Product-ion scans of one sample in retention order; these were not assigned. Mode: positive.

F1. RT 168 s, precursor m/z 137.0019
peak 95.0092 / 1.000; peak 95.9991 / 0.778; peak 86.9924 / 0.736; peak 104.0137 / 0.297; peak 77.9864 / 0.279; peak 86.0032 / 0.252; peak 77.0003 / 0.101; peak 125.0105 / 0.100; peak 87.9944 / 0.082; peak 116.0061 / 0.071; peak 116.9944 / 0.046; peak 108.0106 / 0.045; peak 78.9840 / 0.040; peak 97.0029 / 0.034; peak 134.9812 / 0.033; peak 102.9520 / 0.032; peak 99.0074 / 0.031; peak 109.9864 / 0.030; peak 97.9942 / 0.030

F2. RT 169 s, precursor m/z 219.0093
peak 159.0065 / 1.000; peak 143.9828 / 0.394; peak 99.0055 / 0.129; peak 97.0073 / 0.079; peak 119.9360 / 0.069; peak 219.0128 / 0.066; peak 140.9967 / 0.063; peak 93.0705 / 0.058; peak 143.9382 / 0.055; peak 162.9830 / 0.051; peak 175.1464 / 0.045; peak 105.0709 / 0.045; peak 160.9520 / 0.044; peak 160.0101 / 0.042; peak 154.0209 / 0.042; peak 150.9366 / 0.041; peak 131.0407 / 0.041; peak 201.0095 / 0.040; peak 91.0529 / 0.037; peak 108.9558 / 0.035; peak 125.9693 / 0.035; peak 171.0093 / 0.034; peak 107.0848 / 0.033; peak 198.0015 / 0.032; peak 134.9512 / 0.032; peak 187.0246 / 0.031; peak 145.9780 / 0.030

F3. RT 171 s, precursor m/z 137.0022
peak 95.0088 / 1.000; peak 86.9929 / 0.628; peak 86.0030 / 0.489; peak 95.9981 / 0.438; peak 104.0108 / 0.243; peak 116.0059 / 0.161; peak 77.9895 / 0.158; peak 97.0059 / 0.137; peak 87.9866 / 0.063; peak 108.0101 / 0.062; peak 73.9767 / 0.059; peak 76.9568 / 0.051; peak 76.9968 / 0.049; peak 99.0073 / 0.045; peak 94.9620 / 0.044; peak 88.9967 / 0.043; peak 70.9974 / 0.042; peak 109.9903 / 0.042; peak 107.9910 / 0.038; peak 95.0689 / 0.038; peak 78.0144 / 0.031; peak 125.0094 / 0.031

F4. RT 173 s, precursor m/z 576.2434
peak 498.2317 / 1.000; peak 425.1001 / 0.789; peak 237.0279 / 0.544; peak 467.1091 / 0.380; peak 498.7371 / 0.336; peak 203.1821 / 0.289; peak 219.0188 / 0.169; peak 499.2374 / 0.167; peak 423.3257 / 0.162; peak 426.0957 / 0.135; peak 189.1667 / 0.124; peak 133.1034 / 0.117; peak 95.0838 / 0.112; peak 441.3475 / 0.101; peak 119.0839 / 0.098; peak 255.0387 / 0.085; peak 175.1509 / 0.085; peak 279.0409 / 0.081; peak 177.1643 / 0.077; peak 147.1154 / 0.073; peak 383.0918 / 0.067; peak 407.0861 / 0.066; peak 468.1109 / 0.065; peak 83.0870 / 0.063; peak 231.0182 / 0.062; peak 221.0244 / 0.061; peak 161.0127 / 0.061; peak 467.7338 / 0.059

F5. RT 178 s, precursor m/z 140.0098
peak 99.0026 / 1.000; peak 124.9651 / 0.770; peak 97.0056 / 0.676; peak 78.9952 / 0.471; peak 110.0090 / 0.427; peak 88.9937 / 0.355; peak 117.0127 / 0.192; peak 96.9867 / 0.168; peak 115.0184 / 0.161; peak 134.9722 / 0.147; peak 107.9587 / 0.133; peak 76.9645 / 0.121; peak 87.9558 / 0.074

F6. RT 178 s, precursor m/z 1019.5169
peak 471.3509 / 1.000; peak 129.0551 / 0.648; peak 79.0202 / 0.311; peak 453.3371 / 0.307; peak 435.3277 / 0.272; peak 147.0664 / 0.270; peak 85.0278 / 0.241; peak 472.3561 / 0.240; peak 201.1648 / 0.189; peak 407.3313 / 0.179; peak 309.1185 / 0.149; peak 207.0692 / 0.122; peak 219.1739 / 0.114; peak 83.0481 / 0.107; peak 145.0506 / 0.102; peak 187.1485 / 0.101; peak 175.1489 / 0.093; peak 107.0860 / 0.088; peak 425.3406 / 0.082; peak 189.1645 / 0.081; peak 273.0970 / 0.077; peak 193.1599 / 0.074; peak 395.3342 / 0.074; peak 215.1792 / 0.070; peak 441.3368 / 0.068; peak 135.1199 / 0.068; peak 111.0437 / 0.067; peak 327.2359 / 0.066

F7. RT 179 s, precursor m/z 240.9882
peak 84.9584 / 1.000; peak 180.9869 / 0.406; peak 162.9744 / 0.187; peak 120.9812 / 0.131; peak 198.9932 / 0.121; peak 102.9669 / 0.119; peak 93.0256 / 0.095; peak 180.9054 / 0.089; peak 153.9367 / 0.076; peak 150.9470 / 0.069; peak 177.9865 / 0.052; peak 231.0044 / 0.051; peak 147.1174 / 0.050; peak 152.9847 / 0.050; peak 138.9870 / 0.048; peak 169.9648 / 0.048; peak 114.0557 / 0.047; peak 163.1534 / 0.047; peak 147.9489 / 0.045; peak 116.9714 / 0.045; peak 103.0220 / 0.043; peak 140.0723 / 0.043; peak 228.0517 / 0.034; peak 171.0002 / 0.030

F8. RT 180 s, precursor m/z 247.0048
peak 159.0078 / 1.000; peak 186.9287 / 0.735; peak 187.0025 / 0.613; peak 171.9039 / 0.497; peak 168.9911 / 0.473; peak 143.0127 / 0.466; peak 143.9844 / 0.357; peak 153.8941 / 0.332; peak 168.9179 / 0.292; peak 90.9035 / 0.206; peak 125.0015 / 0.166; peak 189.9143 / 0.119; peak 140.9953 / 0.102; peak 108.9134 / 0.086; peak 143.9673 / 0.066; peak 160.0115 / 0.065; peak 126.9245 / 0.063; peak 79.0215 / 0.061; peak 97.0061 / 0.061; peak 109.9780 / 0.061; peak 204.9364 / 0.054; peak 141.9870 / 0.045; peak 169.9289 / 0.041; peak 109.9175 / 0.037; peak 125.9737 / 0.037; peak 105.9158 / 0.035; peak 154.8992 / 0.034; peak 188.9276 / 0.034

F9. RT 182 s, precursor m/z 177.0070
peak 95.0084 / 1.000; peak 104.0146 / 0.540; peak 86.0030 / 0.361; peak 96.0068 / 0.314; peak 105.0118 / 0.214; peak 116.0061 / 0.211; peak 117.0021 / 0.155; peak 86.9961 / 0.135; peak 125.0114 / 0.101; peak 147.0071 / 0.098; peak 77.9887 / 0.097; peak 108.9960 / 0.096; peak 97.0041 / 0.092; peak 76.9990 / 0.085; peak 118.0000 / 0.079; peak 87.9962 / 0.078; peak 126.0084 / 0.077; peak 146.0099 / 0.050; peak 99.0021 / 0.031

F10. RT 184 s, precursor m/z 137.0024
peak 95.0089 / 1.000; peak 86.9922 / 0.857; peak 95.9984 / 0.583; peak 104.0147 / 0.401; peak 86.0031 / 0.283; peak 77.9885 / 0.245; peak 116.0054 / 0.103; peak 125.0106 / 0.079; peak 97.0004 / 0.056; peak 87.9335 / 0.038; peak 95.9399 / 0.038; peak 87.9935 / 0.037; peak 76.9971 / 0.035; peak 87.9216 / 0.032; peak 109.9880 / 0.031; peak 78.9911 / 0.031; peak 97.9910 / 0.031

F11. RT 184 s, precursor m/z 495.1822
peak 435.1804 / 1.000; peak 417.1685 / 0.473; peak 339.1610 / 0.219; peak 171.1165 / 0.216; peak 436.1775 / 0.181; peak 145.1013 / 0.175; peak 322.1548 / 0.161; peak 399.1652 / 0.145; peak 109.0988 / 0.130; peak 152.9630 / 0.126; peak 96.0842 / 0.122; peak 161.0168 / 0.121; peak 409.1917 / 0.111; peak 298.1792 / 0.108; peak 158.9957 / 0.102; peak 385.1364 / 0.096; peak 423.2835 / 0.092; peak 199.1492 / 0.089; peak 337.1917 / 0.087; peak 317.2117 / 0.085; peak 203.0678 / 0.083; peak 213.1235 / 0.082; peak 140.0452 / 0.080; peak 211.1691 / 0.080; peak 391.1841 / 0.080; peak 215.0252 / 0.079; peak 299.1926 / 0.078; peak 441.2827 / 0.078

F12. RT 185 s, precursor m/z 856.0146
peak 521.3068 / 1.000; peak 521.8085 / 0.536; peak 522.3121 / 0.411; peak 391.1809 / 0.206; peak 273.2216 / 0.178; peak 409.1917 / 0.171; peak 522.8151 / 0.159; peak 725.3960 / 0.146; peak 109.1003 / 0.123; peak 490.3085 / 0.121; peak 347.1904 / 0.118; peak 271.2057 / 0.117; peak 373.1709 / 0.111; peak 255.2123 / 0.107; peak 354.1989 / 0.099; peak 253.1957 / 0.098; peak 427.2013 / 0.093; peak 299.2005 / 0.078; peak 726.4078 / 0.077; peak 135.1181 / 0.077; peak 688.4131 / 0.075; peak 363.2009 / 0.074; peak 707.3908 / 0.074; peak 523.3105 / 0.067; peak 345.1904 / 0.066; peak 329.1805 / 0.063; peak 490.8102 / 0.062; peak 512.3033 / 0.061

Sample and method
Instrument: Maxis II HD Bruker q-TOF
Run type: standard
Dataset: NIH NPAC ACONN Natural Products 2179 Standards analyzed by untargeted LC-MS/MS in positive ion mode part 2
